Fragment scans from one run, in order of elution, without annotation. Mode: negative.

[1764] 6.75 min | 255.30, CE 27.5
| peak_mz | I(rel) |
| ----- | ----- |
| 236.85 | 100 |
| 255.16 | 24 |
| 246.94 | 13 |
| 237.93 | 12 |
| 210.99 | 8 |
| 245.98 | 7 |
| 152.68 | 4 |
| 222.32 | 4 |
| 140.76 | 4 |
| 134.91 | 3 |
| 235.97 | 3 |
| 212.20 | 3 |
| 195.04 | 2 |
| 192.98 | 2 |

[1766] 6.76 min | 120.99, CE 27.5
| peak_mz | I(rel) |
| ----- | ----- |
| 120.93 | 100 |
| 76.95 | 7 |

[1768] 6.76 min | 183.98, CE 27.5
| peak_mz | I(rel) |
| ----- | ----- |
| 139.00 | 100 |
| 164.94 | 65 |
| 100.97 | 35 |
| 89.10 | 34 |
| 166.10 | 21 |
| 109.09 | 21 |
| 141.16 | 19 |
| 92.90 | 16 |
| 57.36 | 13 |
| 96.94 | 9 |
| 150.92 | 8 |
| 139.91 | 8 |
| 155.04 | 6 |
| 166.96 | 6 |

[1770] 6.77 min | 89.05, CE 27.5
| peak_mz | I(rel) |
| ----- | ----- |
| 88.92 | 100 |

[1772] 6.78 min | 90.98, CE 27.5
| peak_mz | I(rel) |
| ----- | ----- |
| 90.88 | 100 |
| 70.96 | 6 |
| 58.94 | 6 |
| 88.93 | 4 |

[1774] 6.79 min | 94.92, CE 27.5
| peak_mz | I(rel) |
| ----- | ----- |
| 94.91 | 100 |
| 93.99 | 10 |

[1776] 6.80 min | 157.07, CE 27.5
| peak_mz | I(rel) |
| ----- | ----- |
| 157.02 | 100 |
| 138.99 | 6 |
| 112.97 | 5 |
| 128.05 | 1 |
| 95.06 | 1 |
| 110.86 | 1 |
| 127.01 | 1 |
| 101.10 | 1 |
| 98.03 | 1 |
| 83.96 | 1 |
| 129.00 | 1 |

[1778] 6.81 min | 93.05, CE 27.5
| peak_mz | I(rel) |
| ----- | ----- |
| 92.95 | 100 |

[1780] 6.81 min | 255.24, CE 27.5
| peak_mz | I(rel) |
| ----- | ----- |
| 237.01 | 100 |
| 255.12 | 66 |
| 246.06 | 37 |
| 237.93 | 11 |
| 210.94 | 9 |
| 236.36 | 8 |
| 247.08 | 7 |
| 238.70 | 7 |
| 227.14 | 4 |
| 194.98 | 4 |
| 234.00 | 4 |
| 198.89 | 4 |
| 232.75 | 3 |
| 192.16 | 2 |

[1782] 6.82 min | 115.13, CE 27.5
| peak_mz | I(rel) |
| ----- | ----- |
| 114.88 | 100 |
| 70.89 | 2 |
| 97.00 | 1 |
| 86.94 | 1 |

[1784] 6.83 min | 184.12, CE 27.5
| peak_mz | I(rel) |
| ----- | ----- |
| 139.10 | 100 |
| 164.97 | 94 |
| 89.04 | 85 |
| 141.09 | 41 |
| 125.16 | 25 |
| 140.06 | 21 |
| 165.97 | 20 |
| 184.23 | 20 |
| 109.14 | 18 |
| 56.87 | 15 |
| 122.87 | 11 |
| 97.05 | 9 |
| 68.94 | 8 |
| 93.13 | 7 |

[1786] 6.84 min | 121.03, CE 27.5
| peak_mz | I(rel) |
| ----- | ----- |
| 120.87 | 100 |
| 76.93 | 2 |

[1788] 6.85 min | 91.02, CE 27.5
| peak_mz | I(rel) |
| ----- | ----- |
| 90.94 | 100 |
| 58.98 | 7 |
| 70.95 | 6 |
| 88.99 | 4 |

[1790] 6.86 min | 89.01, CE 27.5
| peak_mz | I(rel) |
| ----- | ----- |
| 88.88 | 100 |
| 87.94 | 2 |

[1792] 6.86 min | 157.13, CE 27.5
| peak_mz | I(rel) |
| ----- | ----- |
| 157.10 | 100 |
| 113.06 | 10 |
| 138.97 | 5 |
| 138.03 | 4 |
| 112.25 | 3 |
| 114.32 | 1 |
| 100.94 | 1 |
| 111.08 | 1 |
| 129.01 | 1 |
| 125.95 | 1 |
| 71.03 | 1 |

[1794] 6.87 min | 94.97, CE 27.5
| peak_mz | I(rel) |
| ----- | ----- |
| 94.95 | 100 |
| 94.08 | 9 |

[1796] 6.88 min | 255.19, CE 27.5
| peak_mz | I(rel) |
| ----- | ----- |
| 236.92 | 100 |
| 254.99 | 25 |
| 236.08 | 23 |
| 245.88 | 20 |
| 211.01 | 12 |
| 245.15 | 11 |
| 226.27 | 8 |
| 246.88 | 5 |
| 226.96 | 4 |
| 155.22 | 4 |
| 239.81 | 4 |
| 238.00 | 4 |
| 192.02 | 3 |
| 154.13 | 3 |

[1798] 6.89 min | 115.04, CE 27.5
| peak_mz | I(rel) |
| ----- | ----- |
| 115.06 | 100 |
| 70.87 | 2 |
| 96.93 | 2 |

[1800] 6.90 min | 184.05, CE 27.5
| peak_mz | I(rel) |
| ----- | ----- |
| 138.90 | 100 |
| 164.96 | 75 |
| 88.90 | 58 |
| 155.13 | 19 |
| 109.02 | 16 |
| 123.09 | 12 |
| 167.05 | 11 |
| 73.06 | 10 |
| 97.01 | 10 |
| 166.16 | 10 |
| 68.96 | 8 |
| 141.04 | 8 |
| 112.92 | 6 |
| 93.12 | 5 |

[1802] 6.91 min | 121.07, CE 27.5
| peak_mz | I(rel) |
| ----- | ----- |
| 120.96 | 100 |
| 76.92 | 5 |

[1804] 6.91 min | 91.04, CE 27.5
| peak_mz | I(rel) |
| ----- | ----- |
| 91.07 | 100 |
| 70.95 | 7 |
| 59.07 | 6 |
| 88.97 | 2 |

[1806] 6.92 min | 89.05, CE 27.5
| peak_mz | I(rel) |
| ----- | ----- |
| 88.96 | 100 |
| 88.05 | 5 |

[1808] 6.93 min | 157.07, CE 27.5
| peak_mz | I(rel) |
| ----- | ----- |
| 157.06 | 100 |
| 139.05 | 8 |
| 112.96 | 7 |
| 128.98 | 2 |
| 111.96 | 1 |
| 140.14 | 1 |
| 148.03 | 1 |
| 138.28 | 1 |
| 101.05 | 1 |
| 109.08 | 1 |
| 71.08 | 1 |
| 116.90 | 1 |
| 126.99 | 1 |
| 96.90 | 1 |

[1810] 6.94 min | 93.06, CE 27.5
| peak_mz | I(rel) |
| ----- | ----- |
| 92.93 | 100 |
| 60.94 | 1 |

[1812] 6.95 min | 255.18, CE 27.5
| peak_mz | I(rel) |
| ----- | ----- |
| 236.86 | 100 |
| 255.10 | 30 |
| 235.93 | 26 |
| 246.49 | 19 |
| 237.96 | 11 |
| 211.03 | 10 |
| 227.87 | 9 |
| 244.94 | 4 |
| 209.98 | 3 |
| 213.07 | 3 |
| 214.08 | 2 |

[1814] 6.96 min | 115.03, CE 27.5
| peak_mz | I(rel) |
| ----- | ----- |
| 114.96 | 100 |
| 70.96 | 2 |
| 96.67 | 2 |
| 87.06 | 1 |
| 58.98 | 1 |

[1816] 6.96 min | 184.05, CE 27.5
| peak_mz | I(rel) |
| ----- | ----- |
| 139.06 | 100 |
| 165.00 | 55 |
| 89.00 | 52 |
| 108.96 | 31 |
| 93.13 | 19 |
| 140.07 | 16 |
| 96.88 | 13 |
| 101.14 | 13 |
| 152.97 | 12 |
| 124.75 | 11 |
| 121.16 | 8 |
| 72.86 | 6 |
| 155.11 | 6 |
| 92.00 | 5 |

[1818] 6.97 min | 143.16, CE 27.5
| peak_mz | I(rel) |
| ----- | ----- |
| 142.97 | 100 |
| 124.96 | 3 |
| 98.72 | 2 |
| 112.89 | 2 |
| 87.06 | 1 |
| 71.05 | 1 |
| 101.94 | 1 |

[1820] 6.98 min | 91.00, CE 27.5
| peak_mz | I(rel) |
| ----- | ----- |
| 90.99 | 100 |
| 70.98 | 6 |
| 58.96 | 5 |
| 89.04 | 5 |

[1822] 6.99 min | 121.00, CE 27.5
| peak_mz | I(rel) |
| ----- | ----- |
| 121.01 | 100 |
| 76.97 | 4 |
| 92.92 | 1 |

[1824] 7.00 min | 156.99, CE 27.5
| peak_mz | I(rel) |
| ----- | ----- |
| 157.08 | 100 |
| 113.01 | 8 |
| 138.95 | 4 |
| 140.31 | 2 |
| 110.94 | 2 |
| 94.84 | 1 |
| 101.06 | 1 |
| 128.06 | 1 |
| 112.06 | 1 |

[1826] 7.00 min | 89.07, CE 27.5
| peak_mz | I(rel) |
| ----- | ----- |
| 88.90 | 100 |
| 87.84 | 8 |

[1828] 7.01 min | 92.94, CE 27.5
| peak_mz | I(rel) |
| ----- | ----- |
| 92.92 | 100 |

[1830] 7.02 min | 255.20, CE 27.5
| peak_mz | I(rel) |
| ----- | ----- |
| 236.99 | 100 |
| 255.23 | 26 |
| 238.07 | 16 |
| 236.18 | 7 |
| 246.14 | 6 |
| 235.12 | 6 |
| 211.04 | 5 |
| 167.12 | 4 |
| 194.12 | 3 |
| 140.91 | 3 |
| 234.46 | 3 |
| 192.91 | 2 |
| 136.77 | 2 |
| 253.45 | 2 |

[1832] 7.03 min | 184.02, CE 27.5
| peak_mz | I(rel) |
| ----- | ----- |
| 165.05 | 100 |
| 139.05 | 75 |
| 88.95 | 52 |
| 166.05 | 23 |
| 141.09 | 21 |
| 68.81 | 17 |
| 156.39 | 16 |
| 140.20 | 13 |
| 167.00 | 11 |
| 100.96 | 10 |
| 109.03 | 10 |
| 154.06 | 9 |
| 125.02 | 8 |
| 152.70 | 8 |

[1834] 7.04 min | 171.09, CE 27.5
| peak_mz | I(rel) |
| ----- | ----- |
| 171.16 | 100 |
| 127.01 | 16 |
| 153.05 | 11 |
| 125.86 | 9 |
| 108.88 | 5 |
| 154.15 | 3 |
| 111.03 | 3 |
| 125.10 | 3 |
| 151.98 | 3 |
| 98.97 | 2 |
| 143.10 | 1 |
| 96.96 | 1 |
| 128.23 | 1 |
| 141.15 | 1 |

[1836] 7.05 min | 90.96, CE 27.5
| peak_mz | I(rel) |
| ----- | ----- |
| 90.91 | 100 |
| 70.93 | 8 |
| 59.08 | 4 |
| 88.91 | 4 |

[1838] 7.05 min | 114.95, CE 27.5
| peak_mz | I(rel) |
| ----- | ----- |
| 114.99 | 100 |
| 70.94 | 2 |
| 96.92 | 1 |

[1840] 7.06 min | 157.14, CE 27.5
| peak_mz | I(rel) |
| ----- | ----- |
| 157.02 | 100 |
| 112.89 | 8 |
| 139.06 | 5 |
| 127.08 | 2 |
| 129.65 | 1 |
| 113.91 | 1 |
| 86.05 | 1 |
| 111.04 | 1 |
| 71.08 | 1 |

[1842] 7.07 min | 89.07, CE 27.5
| peak_mz | I(rel) |
| ----- | ----- |
| 88.93 | 100 |
| 87.95 | 7 |

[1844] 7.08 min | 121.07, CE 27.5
| peak_mz | I(rel) |
| ----- | ----- |
| 121.01 | 100 |
| 77.05 | 4 |

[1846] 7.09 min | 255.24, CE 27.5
| peak_mz | I(rel) |
| ----- | ----- |
| 236.92 | 100 |
| 255.10 | 50 |
| 235.89 | 28 |
| 210.95 | 27 |
| 245.41 | 23 |
| 246.06 | 14 |
| 246.93 | 10 |
| 179.12 | 7 |
| 237.96 | 7 |
| 209.02 | 6 |
| 240.35 | 5 |
| 220.13 | 4 |
| 167.19 | 3 |
| 181.98 | 3 |

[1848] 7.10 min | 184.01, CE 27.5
| peak_mz | I(rel) |
| ----- | ----- |
| 165.04 | 100 |
| 89.00 | 68 |
| 138.93 | 62 |
| 108.95 | 39 |
| 139.94 | 20 |
| 101.03 | 10 |
| 166.03 | 8 |
| 121.87 | 7 |
| 141.06 | 7 |
| 92.99 | 7 |
| 69.05 | 6 |
| 155.13 | 5 |
| 135.00 | 5 |
| 122.84 | 5 |

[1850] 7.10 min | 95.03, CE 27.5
| peak_mz | I(rel) |
| ----- | ----- |
| 94.94 | 100 |
| 94.07 | 12 |

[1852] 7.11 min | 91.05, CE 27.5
| peak_mz | I(rel) |
| ----- | ----- |
| 90.92 | 100 |
| 70.98 | 7 |
| 58.92 | 5 |
| 89.03 | 3 |

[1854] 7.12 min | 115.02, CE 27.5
| peak_mz | I(rel) |
| ----- | ----- |
| 115.02 | 100 |
| 70.90 | 3 |
| 96.93 | 1 |

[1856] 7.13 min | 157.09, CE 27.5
| peak_mz | I(rel) |
| ----- | ----- |
| 157.10 | 100 |
| 112.98 | 11 |
| 139.02 | 10 |
| 95.06 | 3 |
| 129.86 | 1 |

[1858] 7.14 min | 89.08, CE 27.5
| peak_mz | I(rel) |
| ----- | ----- |
| 88.91 | 100 |
| 87.93 | 5 |

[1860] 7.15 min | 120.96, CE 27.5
| peak_mz | I(rel) |
| ----- | ----- |
| 120.96 | 100 |
| 76.97 | 8 |

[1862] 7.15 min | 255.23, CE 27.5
| peak_mz | I(rel) |
| ----- | ----- |
| 236.85 | 100 |
| 255.28 | 38 |
| 235.89 | 11 |
| 197.04 | 10 |
| 246.84 | 8 |
| 237.84 | 5 |
| 192.14 | 5 |
| 233.55 | 5 |
| 211.02 | 3 |
| 226.02 | 3 |
| 149.26 | 3 |
| 210.12 | 2 |

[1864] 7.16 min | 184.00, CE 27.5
| peak_mz | I(rel) |
| ----- | ----- |
| 164.94 | 100 |
| 138.98 | 98 |
| 89.03 | 61 |
| 109.04 | 39 |
| 141.23 | 24 |
| 153.01 | 17 |
| 101.15 | 14 |
| 165.99 | 14 |
| 140.02 | 12 |
| 69.14 | 12 |
| 120.94 | 12 |
| 154.95 | 11 |
| 155.82 | 11 |
| 110.52 | 10 |

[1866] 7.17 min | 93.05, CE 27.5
| peak_mz | I(rel) |
| ----- | ----- |
| 92.88 | 100 |

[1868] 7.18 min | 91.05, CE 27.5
| peak_mz | I(rel) |
| ----- | ----- |
| 91.03 | 100 |
| 71.01 | 9 |
| 88.88 | 5 |
| 58.98 | 5 |

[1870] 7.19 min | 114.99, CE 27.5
| peak_mz | I(rel) |
| ----- | ----- |
| 114.96 | 100 |
| 96.89 | 4 |
| 71.10 | 1 |
| 59.04 | 1 |

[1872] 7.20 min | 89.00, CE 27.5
| peak_mz | I(rel) |
| ----- | ----- |
| 89.03 | 100 |
| 88.40 | 7 |

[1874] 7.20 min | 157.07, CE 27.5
| peak_mz | I(rel) |
| ----- | ----- |
| 157.10 | 100 |
| 112.98 | 9 |
| 138.92 | 7 |
| 127.13 | 1 |
| 111.12 | 1 |
| 84.99 | 1 |
| 147.94 | 1 |
| 125.15 | 1 |

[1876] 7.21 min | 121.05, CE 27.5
| peak_mz | I(rel) |
| ----- | ----- |
| 120.93 | 100 |
| 77.02 | 3 |
| 92.99 | 1 |

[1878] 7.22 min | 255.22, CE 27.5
| peak_mz | I(rel) |
| ----- | ----- |
| 236.95 | 100 |
| 246.33 | 26 |
| 255.45 | 20 |
| 236.01 | 14 |
| 237.91 | 10 |
| 210.64 | 6 |
| 234.00 | 5 |
| 211.39 | 5 |
| 187.97 | 4 |
| 178.95 | 4 |
| 183.06 | 3 |
| 228.18 | 2 |
| 240.21 | 2 |

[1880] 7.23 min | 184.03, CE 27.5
| peak_mz | I(rel) |
| ----- | ----- |
| 139.09 | 100 |
| 89.02 | 87 |
| 164.93 | 81 |
| 109.06 | 47 |
| 121.09 | 28 |
| 140.00 | 23 |
| 69.03 | 19 |
| 100.99 | 15 |
| 166.73 | 15 |
| 141.13 | 13 |
| 125.01 | 13 |
| 155.00 | 10 |
| 126.05 | 8 |
| 110.18 | 7 |

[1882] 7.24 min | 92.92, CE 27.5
| peak_mz | I(rel) |
| ----- | ----- |
| 92.91 | 100 |
| 92.07 | 3 |

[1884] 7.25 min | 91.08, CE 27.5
| peak_mz | I(rel) |
| ----- | ----- |
| 90.90 | 100 |
| 71.00 | 13 |
| 58.92 | 5 |
| 88.93 | 3 |

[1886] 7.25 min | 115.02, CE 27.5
| peak_mz | I(rel) |
| ----- | ----- |
| 114.95 | 100 |
| 70.89 | 2 |
| 86.99 | 1 |

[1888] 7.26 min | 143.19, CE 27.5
| peak_mz | I(rel) |
| ----- | ----- |
| 142.99 | 100 |
| 99.07 | 4 |
| 125.06 | 3 |
| 86.38 | 2 |
| 101.86 | 1 |
| 87.26 | 1 |
| 80.93 | 1 |
| 70.93 | 1 |
| 123.96 | 1 |
| 101.05 | 1 |
| 84.93 | 1 |
| 114.88 | 1 |

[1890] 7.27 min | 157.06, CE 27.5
| peak_mz | I(rel) |
| ----- | ----- |
| 157.15 | 100 |
| 112.90 | 9 |
| 139.00 | 6 |
| 110.84 | 3 |
| 129.01 | 2 |
| 94.96 | 2 |
| 121.17 | 2 |
| 127.98 | 1 |
| 125.26 | 1 |
| 125.95 | 1 |
| 66.89 | 1 |

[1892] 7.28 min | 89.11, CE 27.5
| peak_mz | I(rel) |
| ----- | ----- |
| 88.92 | 100 |
| 87.96 | 9 |

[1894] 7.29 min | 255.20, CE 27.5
| peak_mz | I(rel) |
| ----- | ----- |
| 236.85 | 100 |
| 237.90 | 20 |
| 210.92 | 17 |
| 235.80 | 14 |
| 255.16 | 12 |
| 246.75 | 8 |
| 245.80 | 6 |
| 149.01 | 5 |
| 169.02 | 5 |
| 241.07 | 4 |
| 244.83 | 3 |
| 112.98 | 3 |
| 155.66 | 3 |
| 121.33 | 3 |

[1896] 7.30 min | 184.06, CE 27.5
| peak_mz | I(rel) |
| ----- | ----- |
| 165.04 | 100 |
| 138.93 | 81 |
| 88.93 | 65 |
| 109.06 | 23 |
| 141.01 | 19 |
| 119.13 | 18 |
| 140.16 | 13 |
| 97.06 | 12 |
| 68.98 | 11 |
| 124.86 | 10 |
| 101.89 | 10 |
| 166.83 | 9 |
| 154.98 | 9 |
| 101.04 | 8 |

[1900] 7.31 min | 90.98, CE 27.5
| peak_mz | I(rel) |
| ----- | ----- |
| 90.92 | 100 |
| 70.95 | 8 |
| 58.96 | 5 |
| 89.02 | 3 |

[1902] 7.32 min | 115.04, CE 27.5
| peak_mz | I(rel) |
| ----- | ----- |
| 114.91 | 100 |
| 70.99 | 1 |
| 58.89 | 1 |

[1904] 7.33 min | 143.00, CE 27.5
| peak_mz | I(rel) |
| ----- | ----- |
| 143.04 | 100 |
| 98.98 | 9 |
| 125.01 | 3 |
| 112.85 | 2 |
| 71.10 | 1 |
| 113.95 | 1 |
| 99.87 | 1 |
| 124.03 | 1 |

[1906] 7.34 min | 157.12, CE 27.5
| peak_mz | I(rel) |
| ----- | ----- |
| 157.01 | 100 |
| 113.01 | 9 |
| 138.99 | 8 |
| 111.04 | 3 |
| 137.83 | 2 |
| 125.06 | 1 |
| 91.08 | 1 |

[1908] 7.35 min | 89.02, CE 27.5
| peak_mz | I(rel) |
| ----- | ----- |
| 88.92 | 100 |
| 87.09 | 1 |

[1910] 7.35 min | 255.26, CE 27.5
| peak_mz | I(rel) |
| ----- | ----- |
| 236.92 | 100 |
| 255.37 | 32 |
| 210.94 | 20 |
| 237.87 | 11 |
| 246.00 | 11 |
| 235.95 | 6 |
| 156.04 | 3 |
| 235.06 | 3 |
| 219.41 | 3 |
| 245.01 | 3 |
| 87.02 | 2 |
| 196.96 | 2 |
| 214.89 | 2 |
| 154.06 | 2 |

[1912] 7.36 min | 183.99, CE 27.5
| peak_mz | I(rel) |
| ----- | ----- |
| 139.05 | 100 |
| 165.01 | 52 |
| 89.00 | 47 |
| 125.06 | 31 |
| 109.05 | 25 |
| 165.96 | 18 |
| 112.97 | 17 |
| 73.02 | 17 |
| 69.00 | 16 |
| 140.14 | 15 |
| 140.97 | 8 |
| 100.99 | 7 |
| 137.25 | 7 |
| 155.16 | 7 |

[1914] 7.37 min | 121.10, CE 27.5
| peak_mz | I(rel) |
| ----- | ----- |
| 120.94 | 100 |
| 76.99 | 4 |

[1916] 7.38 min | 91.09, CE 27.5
| peak_mz | I(rel) |
| ----- | ----- |
| 90.96 | 100 |
| 70.94 | 8 |
| 58.94 | 5 |
| 89.00 | 3 |

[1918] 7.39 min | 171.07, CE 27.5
| peak_mz | I(rel) |
| ----- | ----- |
| 171.03 | 100 |
| 127.04 | 28 |
| 153.00 | 19 |
| 152.11 | 6 |
| 143.16 | 4 |
| 124.94 | 3 |
| 125.91 | 3 |
| 149.11 | 2 |
| 153.97 | 2 |
| 72.86 | 2 |
| 128.02 | 1 |
| 108.98 | 1 |
| 140.10 | 1 |
| 138.93 | 1 |

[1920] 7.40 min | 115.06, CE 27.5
| peak_mz | I(rel) |
| ----- | ----- |
| 114.95 | 100 |
| 71.07 | 1 |
| 96.96 | 1 |
| 86.97 | 1 |

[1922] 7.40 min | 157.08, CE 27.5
| peak_mz | I(rel) |
| ----- | ----- |
| 157.13 | 100 |
| 112.97 | 9 |
| 139.08 | 8 |
| 127.86 | 2 |
| 100.83 | 1 |
| 138.30 | 1 |
| 128.98 | 1 |
| 112.01 | 1 |
| 110.97 | 1 |
| 96.99 | 1 |
| 127.04 | 1 |

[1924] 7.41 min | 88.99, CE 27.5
| peak_mz | I(rel) |
| ----- | ----- |
| 88.88 | 100 |
| 87.91 | 6 |

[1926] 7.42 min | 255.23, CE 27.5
| peak_mz | I(rel) |
| ----- | ----- |
| 236.92 | 100 |
| 255.17 | 55 |
| 236.09 | 24 |
| 246.84 | 21 |
| 245.54 | 19 |
| 211.14 | 14 |
| 253.17 | 9 |
| 193.11 | 8 |
| 232.84 | 5 |
| 218.10 | 5 |
| 142.92 | 5 |
| 239.27 | 4 |
| 194.81 | 3 |
| 197.12 | 3 |

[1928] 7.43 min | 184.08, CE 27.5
| peak_mz | I(rel) |
| ----- | ----- |
| 164.95 | 100 |
| 138.98 | 76 |
| 88.98 | 44 |
| 141.18 | 30 |
| 109.02 | 22 |
| 166.03 | 18 |
| 93.01 | 14 |
| 167.13 | 14 |
| 113.01 | 14 |
| 155.23 | 11 |
| 139.97 | 10 |
| 100.83 | 10 |
| 102.01 | 9 |
| 133.12 | 8 |

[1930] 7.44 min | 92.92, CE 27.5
| peak_mz | I(rel) |
| ----- | ----- |
| 92.99 | 100 |
| 91.73 | 3 |

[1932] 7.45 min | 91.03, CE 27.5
| peak_mz | I(rel) |
| ----- | ----- |
| 90.89 | 100 |
| 70.91 | 6 |
| 58.98 | 5 |
| 88.90 | 3 |

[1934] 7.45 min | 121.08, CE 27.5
| peak_mz | I(rel) |
| ----- | ----- |
| 120.98 | 100 |
| 76.94 | 3 |
| 92.89 | 2 |

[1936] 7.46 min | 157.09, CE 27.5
| peak_mz | I(rel) |
| ----- | ----- |
| 157.05 | 100 |
| 138.92 | 12 |
| 113.06 | 9 |
| 99.04 | 1 |
| 125.90 | 1 |
| 129.01 | 1 |
| 87.05 | 1 |
| 101.03 | 1 |
| 110.87 | 1 |

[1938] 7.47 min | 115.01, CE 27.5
| peak_mz | I(rel) |
| ----- | ----- |
| 115.01 | 100 |
| 71.02 | 2 |
| 96.96 | 1 |
| 85.06 | 1 |

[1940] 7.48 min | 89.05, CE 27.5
| peak_mz | I(rel) |
| ----- | ----- |
| 88.91 | 100 |
| 88.10 | 8 |

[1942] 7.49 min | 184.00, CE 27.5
| peak_mz | I(rel) |
| ----- | ----- |
| 165.08 | 100 |
| 139.09 | 65 |
| 89.10 | 59 |
| 109.07 | 34 |
| 113.15 | 21 |
| 101.05 | 19 |
| 140.02 | 17 |
| 166.30 | 16 |
| 121.12 | 15 |
| 57.04 | 15 |
| 111.05 | 12 |
| 155.16 | 9 |
| 69.19 | 8 |
| 157.03 | 8 |

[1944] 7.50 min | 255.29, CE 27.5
| peak_mz | I(rel) |
| ----- | ----- |
| 236.93 | 100 |
| 246.89 | 47 |
| 255.01 | 29 |
| 245.88 | 28 |
| 210.94 | 26 |
| 236.22 | 17 |
| 237.93 | 17 |
| 162.31 | 12 |
| 197.25 | 9 |
| 180.21 | 7 |
| 183.18 | 7 |
| 228.28 | 4 |

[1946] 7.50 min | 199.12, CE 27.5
| peak_mz | I(rel) |
| ----- | ----- |
| 180.92 | 100 |
| 199.05 | 77 |
| 155.17 | 48 |
| 154.52 | 27 |
| 182.90 | 12 |
| 123.23 | 8 |
| 127.03 | 7 |
| 125.10 | 5 |
| 170.94 | 5 |
| 182.08 | 4 |
| 138.91 | 4 |
| 152.16 | 3 |
| 140.93 | 3 |
| 139.99 | 2 |

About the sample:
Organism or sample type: Rattus norvegicus
MS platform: Thermo Q Exactive Orbitrap
Material: brain tissue
Method: negative mode, reversed phase C18-PFP
Sample: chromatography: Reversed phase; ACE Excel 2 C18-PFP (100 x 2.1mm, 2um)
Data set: Cocaine administration and withdrawal
